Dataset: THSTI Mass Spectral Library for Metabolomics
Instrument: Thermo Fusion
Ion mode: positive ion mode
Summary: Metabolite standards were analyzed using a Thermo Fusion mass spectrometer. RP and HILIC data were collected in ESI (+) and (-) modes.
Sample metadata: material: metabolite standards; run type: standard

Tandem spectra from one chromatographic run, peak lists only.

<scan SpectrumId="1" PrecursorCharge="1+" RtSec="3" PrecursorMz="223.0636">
<productMz>56.0468 79.1020 169.9338 201.1394 209.0125 213.7699</productMz>
<intensity>0.60 0.67 0.90 0.64 1.00 0.68</intensity>
</scan>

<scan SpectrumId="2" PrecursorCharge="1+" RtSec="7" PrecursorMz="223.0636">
<productMz>55.9590 92.9460 136.1456 209.0124</productMz>
<intensity>0.70 0.68 0.54 1.00</intensity>
</scan>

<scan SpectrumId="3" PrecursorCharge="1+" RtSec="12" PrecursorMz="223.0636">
<productMz>78.0768 91.9564 117.0369 209.0132</productMz>
<intensity>0.39 0.41 0.41 1.00</intensity>
</scan>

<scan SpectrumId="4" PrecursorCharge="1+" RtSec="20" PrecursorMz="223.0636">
<productMz>72.0661 78.0728 94.8871 99.1077 112.0796 171.8065 209.0125</productMz>
<intensity>0.70 0.62 1.00 0.70 0.70 0.79 0.79</intensity>
</scan>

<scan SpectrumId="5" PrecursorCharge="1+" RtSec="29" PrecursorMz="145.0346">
<productMz>69.0563 70.0443 84.9604 86.9932 99.0298 102.9711 105.0040 117.0398 130.9828 135.0510</productMz>
<intensity>0.02 0.03 1.00 0.08 0.06 0.12 0.06 0.28 0.05 0.06</intensity>
</scan>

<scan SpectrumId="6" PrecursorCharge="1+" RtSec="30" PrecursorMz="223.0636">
<productMz>51.6232 51.6384 52.0896 59.6259 67.1509 84.9603 92.1116 92.8239 107.1865 114.3226 173.5169 173.5262 209.0126</productMz>
<intensity>0.20 0.20 0.20 0.18 0.19 0.37 0.19 0.21 0.19 0.19 0.29 1.00 0.32</intensity>
</scan>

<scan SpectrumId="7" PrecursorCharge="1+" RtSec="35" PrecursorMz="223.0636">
<productMz>57.3008 79.1826 90.3140 132.5240 137.6189 173.5213 191.7369 209.0126 220.2569</productMz>
<intensity>0.14 0.15 0.17 0.14 0.14 1.00 0.13 0.22 0.13</intensity>
</scan>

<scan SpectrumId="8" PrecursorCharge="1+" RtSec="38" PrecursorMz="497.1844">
<productMz>51.9286 53.9695 55.9099 60.9663 66.0287 253.0687 271.0776 300.1461 302.0052 320.9574</productMz>
<intensity>0.03 0.04 0.03 0.04 0.03 0.06 1.00 0.04 0.04 0.03</intensity>
</scan>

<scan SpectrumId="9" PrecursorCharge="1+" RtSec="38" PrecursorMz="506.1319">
<productMz>57.9672 74.0328 98.9475 153.9837 171.0097 176.9736 180.9934 182.0025 236.0355 255.0557 281.0353 331.3474</productMz>
<intensity>0.05 0.04 0.04 0.21 0.08 0.04 0.91 0.09 1.00 0.09 0.16 0.04</intensity>
</scan>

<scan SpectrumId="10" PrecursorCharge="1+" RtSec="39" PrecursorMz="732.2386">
<productMz>76.9519 111.9805 121.1091 180.9947 198.8581 236.0355 247.2112 484.6722 552.3918</productMz>
<intensity>0.06 0.06 0.06 0.31 0.06 1.00 0.07 0.06 0.06</intensity>
</scan>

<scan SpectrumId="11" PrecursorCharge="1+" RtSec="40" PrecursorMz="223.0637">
<productMz>83.0623 178.9125 178.9460 209.0129</productMz>
<intensity>0.55 0.56 0.61 1.00</intensity>
</scan>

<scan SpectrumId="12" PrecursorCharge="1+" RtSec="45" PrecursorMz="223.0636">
<productMz>61.2690 64.6558 70.6562 75.4354 76.9886 96.7434 111.7041 138.0025 142.5500 166.4297 173.5240 206.2275</productMz>
<intensity>0.21 0.23 0.21 0.23 0.21 0.25 0.29 0.24 0.23 0.26 1.00 0.24</intensity>
</scan>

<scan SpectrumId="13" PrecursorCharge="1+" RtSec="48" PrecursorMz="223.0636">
<productMz>65.0899 111.8473 173.2177 185.0381 209.0128</productMz>
<intensity>0.51 0.54 0.51 0.55 1.00</intensity>
</scan>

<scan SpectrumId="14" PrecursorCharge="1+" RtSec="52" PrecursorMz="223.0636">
<productMz>53.7923 55.5100 66.5321 67.5771 68.7055 72.6701 75.1723 85.7586 153.2055 173.5236 198.5525 209.0126</productMz>
<intensity>0.09 0.09 0.09 0.09 0.09 0.10 0.09 0.11 0.09 1.00 0.12 0.19</intensity>
</scan>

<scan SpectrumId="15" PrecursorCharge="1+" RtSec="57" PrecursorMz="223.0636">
<productMz>52.0547 102.0553 107.1065 169.9338 209.0122 219.0111</productMz>
<intensity>0.71 0.76 1.00 0.93 0.99 0.73</intensity>
</scan>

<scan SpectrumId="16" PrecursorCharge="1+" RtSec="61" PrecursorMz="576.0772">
<productMz>121.0287 153.9714 155.9866 165.9713 167.9869 181.9661 183.9818 193.9663 199.9768 202.0071 207.9811 209.9608 210.9686 211.9769 227.9717 229.9872 230.0027 232.0180 233.9610 242.0024 245.9831 245.9966 248.0124 251.9716 269.9823 273.9924 276.0078 282.9906 285.9925 287.9929 292.0030 294.0193 301.9887 304.0031 310.0127 319.9982</productMz>
<intensity>0.13 0.20 0.09 0.23 0.19 0.16 0.42 0.07 0.07 0.03 0.07 0.10 0.09 0.37 0.30 0.14 0.08 0.07 0.26 0.06 0.05 0.04 0.04 0.25 0.99 0.08 0.08 0.04 0.20 1.00 0.21 0.03 0.04 0.07 0.03 0.14</intensity>
</scan>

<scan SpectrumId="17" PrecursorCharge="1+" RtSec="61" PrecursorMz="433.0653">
<productMz>64.9234 82.9622 132.8770 169.0185 170.9970 176.9866 187.0289 189.0077 194.9964 213.0071 231.0178 249.0283 259.0139 267.0406 277.0241 406.4486</productMz>
<intensity>0.05 0.06 0.07 0.28 0.13 0.07 0.09 0.08 0.44 1.00 0.74 0.61 0.10 0.08 0.06 0.06</intensity>
</scan>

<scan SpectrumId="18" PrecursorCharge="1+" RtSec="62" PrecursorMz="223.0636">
<productMz>101.0971 118.0742 179.1865 209.0124</productMz>
<intensity>0.79 0.80 0.88 1.00</intensity>
</scan>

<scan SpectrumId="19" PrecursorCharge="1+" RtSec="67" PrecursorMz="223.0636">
<productMz>59.8277 79.2699 106.3020 117.4855 146.6891 147.2380 173.5229 202.3596 209.0130</productMz>
<intensity>0.06 0.05 0.06 0.05 0.06 0.05 1.00 0.06 0.12</intensity>
</scan>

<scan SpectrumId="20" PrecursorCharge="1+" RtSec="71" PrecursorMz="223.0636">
<productMz>59.0098 114.9536 132.9048 209.0125</productMz>
<intensity>0.60 0.75 0.64 1.00</intensity>
</scan>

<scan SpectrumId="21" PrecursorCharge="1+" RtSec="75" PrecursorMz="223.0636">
<productMz>91.0417 101.9392 195.8228 209.0130</productMz>
<intensity>0.96 0.96 0.95 1.00</intensity>
</scan>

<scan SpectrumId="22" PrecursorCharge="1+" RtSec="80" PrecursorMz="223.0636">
<productMz>182.1227 186.1753 209.0128 217.0417</productMz>
<intensity>0.63 0.52 1.00 0.56</intensity>
</scan>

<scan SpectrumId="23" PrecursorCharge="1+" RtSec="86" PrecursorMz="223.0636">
<productMz>55.1382 55.7724 73.6187 75.6343 81.6150 93.2002 104.5798 106.6807 111.4569 121.1074 127.4874 143.5878 172.0846 173.5186 173.5277 186.3333 189.5829 209.0127</productMz>
<intensity>0.19 0.17 0.18 0.17 0.16 0.15 0.18 0.23 0.18 0.19 0.17 0.19 0.17 1.00 0.65 0.20 0.18 0.42</intensity>
</scan>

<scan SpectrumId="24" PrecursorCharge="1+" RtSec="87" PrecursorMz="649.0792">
<productMz>85.0508 97.0293 99.0923 128.8377 245.3075 463.2776 478.7820 517.7805</productMz>
<intensity>0.10 1.00 0.12 0.12 0.12 0.13 0.13 0.13</intensity>
</scan>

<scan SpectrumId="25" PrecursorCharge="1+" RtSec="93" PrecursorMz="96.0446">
<productMz>53.8368 96.0446</productMz>
<intensity>0.05 1.00</intensity>
</scan>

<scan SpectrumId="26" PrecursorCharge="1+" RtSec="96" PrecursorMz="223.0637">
<productMz>53.0573 56.0396 87.0644 209.0132</productMz>
<intensity>0.52 0.48 0.61 1.00</intensity>
</scan>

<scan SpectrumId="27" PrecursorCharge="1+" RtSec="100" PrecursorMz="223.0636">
<productMz>54.9650 73.9301 74.9391 209.0126</productMz>
<intensity>0.26 0.29 0.24 1.00</intensity>
</scan>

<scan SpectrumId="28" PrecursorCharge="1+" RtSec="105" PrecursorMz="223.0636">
<productMz>53.0830 76.6329 88.6360 97.0795 124.4563 142.4721 168.3935 173.5253 209.0131</productMz>
<intensity>0.12 0.16 0.11 0.15 0.12 0.14 0.12 1.00 0.26</intensity>
</scan>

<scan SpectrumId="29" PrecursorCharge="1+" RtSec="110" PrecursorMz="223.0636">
<productMz>77.8954 105.9016 133.8878 149.0255 162.1757 177.1400 209.0133</productMz>
<intensity>0.22 0.23 0.26 0.26 0.25 0.23 1.00</intensity>
</scan>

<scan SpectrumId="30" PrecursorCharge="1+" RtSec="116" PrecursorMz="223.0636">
<productMz>60.9099 65.0640 70.1046 84.9880 101.1304 102.0016 209.0128</productMz>
<intensity>0.46 0.45 0.54 0.52 0.46 0.45 1.00</intensity>
</scan>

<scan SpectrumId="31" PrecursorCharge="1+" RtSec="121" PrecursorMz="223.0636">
<productMz>53.4851 53.7351 55.8920 60.7307 63.3137 70.1744 84.2229 126.3846 139.6560 173.5191 209.0130</productMz>
<intensity>0.20 0.24 0.19 0.26 0.20 0.21 0.18 0.22 0.20 1.00 0.73</intensity>
</scan>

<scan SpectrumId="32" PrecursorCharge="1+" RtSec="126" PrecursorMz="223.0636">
<productMz>57.3123 63.4638 64.5078 67.4090 78.7954 79.1193 85.5200 88.6002 104.7613 131.1316 139.6074 157.5321 158.9058 173.5183 173.5270</productMz>
<intensity>0.26 0.26 0.28 0.29 0.24 0.26 0.25 0.26 0.31 0.28 0.27 0.26 0.30 1.00 0.69</intensity>
</scan>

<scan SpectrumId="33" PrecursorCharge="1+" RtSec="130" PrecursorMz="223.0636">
<productMz>51.0082 62.0268 66.9967 71.0753 74.0563 128.9021 144.0409</productMz>
<intensity>0.80 0.88 0.90 0.80 0.90 0.86 1.00</intensity>
</scan>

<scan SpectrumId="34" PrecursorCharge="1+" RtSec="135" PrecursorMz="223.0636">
<productMz>77.0428 136.8353 136.8597 172.9369 179.8995 203.9901 209.0123 217.1707</productMz>
<intensity>0.47 0.51 0.50 0.50 0.51 0.53 1.00 0.53</intensity>
</scan>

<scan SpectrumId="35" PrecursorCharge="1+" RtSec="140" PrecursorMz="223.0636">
<productMz>97.8822 108.0261 109.9363 115.0011 120.1294 209.0129</productMz>
<intensity>0.28 0.33 0.27 0.29 0.28 1.00</intensity>
</scan>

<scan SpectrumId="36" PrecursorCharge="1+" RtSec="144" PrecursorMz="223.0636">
<productMz>81.9206 89.0862 105.0227 109.1016 143.9608 152.1090</productMz>
<intensity>1.00 1.00 0.92 0.99 0.96 0.96</intensity>
</scan>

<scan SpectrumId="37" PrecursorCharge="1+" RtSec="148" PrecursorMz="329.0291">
<productMz>78.0821 84.9603 88.0575 89.1171 98.9762 98.9848 105.9917 110.9762 111.0793 128.9870 168.9934 182.7932 187.0028 196.1024 205.0148 210.0730 299.9927</productMz>
<intensity>0.05 0.17 0.05 0.05 0.27 0.08 0.04 0.25 0.04 0.29 0.23 0.06 1.00 0.05 0.32 0.05 0.05</intensity>
</scan>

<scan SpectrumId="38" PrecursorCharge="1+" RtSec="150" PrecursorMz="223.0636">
<productMz>71.0351 82.1179 209.0135</productMz>
<intensity>0.23 0.24 1.00</intensity>
</scan>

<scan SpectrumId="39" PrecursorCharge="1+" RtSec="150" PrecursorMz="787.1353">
<productMz>57.0272 77.0169 78.0902 147.0927 148.8148 166.9981 186.9700 199.0685 207.0900 225.9689 226.9770 238.8634 238.9749 239.9847 240.9927 241.1459 244.9865 256.9853 259.0024 262.9759 268.9857 278.9815 280.9869 286.8688 298.9964 317.0067 345.9569 411.0261 457.0622 689.7805</productMz>
<intensity>0.04 0.03 0.04 0.04 0.04 0.04 0.05 0.04 0.04 0.04 0.19 0.03 0.84 0.07 0.16 0.04 0.13 0.28 0.04 0.08 0.35 1.00 0.05 0.04 0.37 0.84 0.04 0.04 0.04 0.04</intensity>
</scan>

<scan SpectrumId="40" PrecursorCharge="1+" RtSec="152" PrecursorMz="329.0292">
<productMz>74.9934 84.9604 98.9761 98.9849 102.8978 110.9763 128.9870 146.9973 168.9935 187.0028 199.0588 201.1533 205.0146 214.9980</productMz>
<intensity>0.06 0.24 0.13 0.06 0.05 0.35 0.29 0.10 0.27 1.00 0.06 0.07 0.26 0.07</intensity>
</scan>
